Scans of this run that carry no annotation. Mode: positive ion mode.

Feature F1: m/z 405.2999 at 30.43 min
261.1407 265
279.1585 287
289.1803 216
293.1566 227
345.0675 151
347.4102 145
364.1644 122
369.4402 136
387.2432 999
387.9935 170

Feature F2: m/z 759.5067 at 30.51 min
184.0252 196
219.1183 999
281.0671 83
282.0407 65
503.1997 86
504.1214 65
686.3287 170
699.4250 63
741.7683 346
742.5156 562

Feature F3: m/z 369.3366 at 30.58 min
85.0340 523
146.9847 143
243.1754 158
259.2104 172
267.2548 647
281.1095 478
285.1507 210
327.0942 999
351.2251 840
352.2081 149

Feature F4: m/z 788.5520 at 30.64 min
183.9804 92
313.2061 607
401.3032 123
513.3617 999
529.2324 92
603.7090 59
641.3621 184
659.5317 77
770.6558 150
771.5575 838

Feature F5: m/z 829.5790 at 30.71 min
483.3105 189
644.6167 228
742.6630 209
769.2979 388
771.4642 310
785.3945 253
793.5194 305
811.3632 999
812.3683 461
824.9916 341

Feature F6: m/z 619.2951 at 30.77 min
361.1435 40
417.2111 48
473.3470 27
507.2466 57
533.2840 24
563.2162 380
589.2825 559
619.3027 999

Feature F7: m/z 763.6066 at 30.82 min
184.0730 999
185.0766 187
186.0781 80
231.9404 53
368.4127 56
393.2958 74
634.2808 63
641.1805 53
665.4547 228
761.5112 51

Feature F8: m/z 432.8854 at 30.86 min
208.9518 81
210.9335 105
299.3292 72
318.9531 150
320.8908 999
322.8493 839
397.0682 20
414.4735 65
415.3861 84

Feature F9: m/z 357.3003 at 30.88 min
177.0096 378
253.2408 185
269.2718 182
273.0128 229
275.1088 259
297.1828 220
301.0527 336
311.2013 863
312.9819 423
339.2232 999

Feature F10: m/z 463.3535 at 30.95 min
402.7039 109
403.3906 85
405.0756 85
407.2609 129
417.3103 81
421.3859 78
431.2296 86
445.2715 999
446.2745 549
454.4823 148

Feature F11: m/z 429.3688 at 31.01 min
98.9842 999
149.0450 52
208.9528 603
209.9565 24
318.9222 123
341.0170 87
359.0279 124
361.9618 43
370.9620 101
371.9589 73

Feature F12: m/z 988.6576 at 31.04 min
313.1836 373
401.2106 211
513.3298 669
529.2118 45
601.3920 99
713.5046 999
729.4281 113
841.4519 240
971.0188 43
971.6456 201

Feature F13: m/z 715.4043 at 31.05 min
547.2158 50
603.2780 574
659.3408 706
715.4039 999

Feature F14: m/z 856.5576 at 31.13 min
183.9660 184
638.4443 120
769.5962 444
771.5626 226
797.6337 88
798.6780 103
812.7677 147
838.4197 351
839.5187 154
856.5459 999

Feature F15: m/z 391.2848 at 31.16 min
113.0790 282
148.9392 891
166.9487 163
233.0979 54
247.1465 52
260.9778 273
275.0585 73
279.0422 999
289.0674 42

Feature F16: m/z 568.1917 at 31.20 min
309.1740 25
371.0198 400
507.5865 39
508.5241 43
510.1555 49
519.1295 999
549.3361 54
550.3944 177
551.3723 110
559.8301 27

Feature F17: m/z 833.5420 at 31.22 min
403.2347 27
592.2570 886
611.3617 31
648.3461 999
704.2649 382
746.6047 39
777.3502 29
797.7296 29
815.6461 45
816.4958 36

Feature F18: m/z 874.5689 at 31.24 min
590.3848 292
689.6903 882
787.4468 439
789.4685 341
814.3398 269
837.7468 248
838.5891 226
856.4414 999
865.1571 311
866.3306 244

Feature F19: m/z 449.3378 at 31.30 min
282.1963 107
319.2659 189
364.8545 240
389.1975 215
391.1799 92
393.2366 252
405.2395 89
407.3341 104
431.3355 999
432.2328 167

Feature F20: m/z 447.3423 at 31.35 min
141.0807 375
228.1145 526
229.0650 843
289.0494 723
307.1491 291
387.1567 223
391.0832 999
429.4172 953
430.8303 285
432.2561 821

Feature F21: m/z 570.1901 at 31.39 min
371.1596 414
373.0813 297
509.4723 225
512.2773 128
521.0891 999
535.2012 149
551.6108 350
552.4891 440
553.4526 724
561.8644 291

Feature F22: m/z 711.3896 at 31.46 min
591.6496 132
613.7422 147
650.7816 138
651.4342 266
653.3002 999
665.8137 176
667.1865 347
693.0535 519
693.9678 138
702.6271 143

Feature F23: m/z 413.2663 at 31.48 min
255.2216 147
256.2546 33
272.2409 258
273.2383 64
301.0892 181
312.2411 999
313.2207 299
356.3927 73
357.3401 29
395.0616 113

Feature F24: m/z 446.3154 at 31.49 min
219.1740 9
228.1480 313
241.1557 84
259.0122 17
431.2913 389
446.3140 999

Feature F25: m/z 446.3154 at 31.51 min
228.1318 999
241.1922 212
385.8198 58
403.1790 32
406.3783 45
428.2804 77
429.2346 156
430.1960 78
431.3452 568
432.2895 70

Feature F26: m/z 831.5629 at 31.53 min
184.1077 518
547.1635 215
750.6212 255
751.5527 619
787.4170 427
795.5444 253
799.4689 202
811.5524 215
813.4541 999
814.4786 254

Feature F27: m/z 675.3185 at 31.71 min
184.0730 44
367.2037 7
407.1976 13
469.1511 100
675.3171 999

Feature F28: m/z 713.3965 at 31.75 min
369.0151 248
431.1955 244
652.7874 332
653.6025 202
654.6855 321
655.4930 618
669.3351 398
695.4338 999
698.1726 155
703.8080 167

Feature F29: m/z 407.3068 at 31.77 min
182.8772 146
248.1369 190
277.1132 350
291.1777 343
295.0538 999
347.1919 186
365.1537 223
371.2440 172
389.2188 569
390.2422 177

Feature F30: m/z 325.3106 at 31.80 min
137.1171 79
233.1538 80
257.2387 273
264.9559 145
267.1671 94
279.2237 93
283.2506 122
289.2644 72
307.1597 999
308.1844 125

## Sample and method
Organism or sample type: Homo sapiens
Acquired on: LTQ Orbitrap Velos
Material: cultured lung cells, lipid extract
Time: 0 h
Treatment: pandemic H1N1 influenza virus (Cal04)
Extract: MPLEx chloroform/methanol, organic phase (lipids)
Strain: Calu-3
Method: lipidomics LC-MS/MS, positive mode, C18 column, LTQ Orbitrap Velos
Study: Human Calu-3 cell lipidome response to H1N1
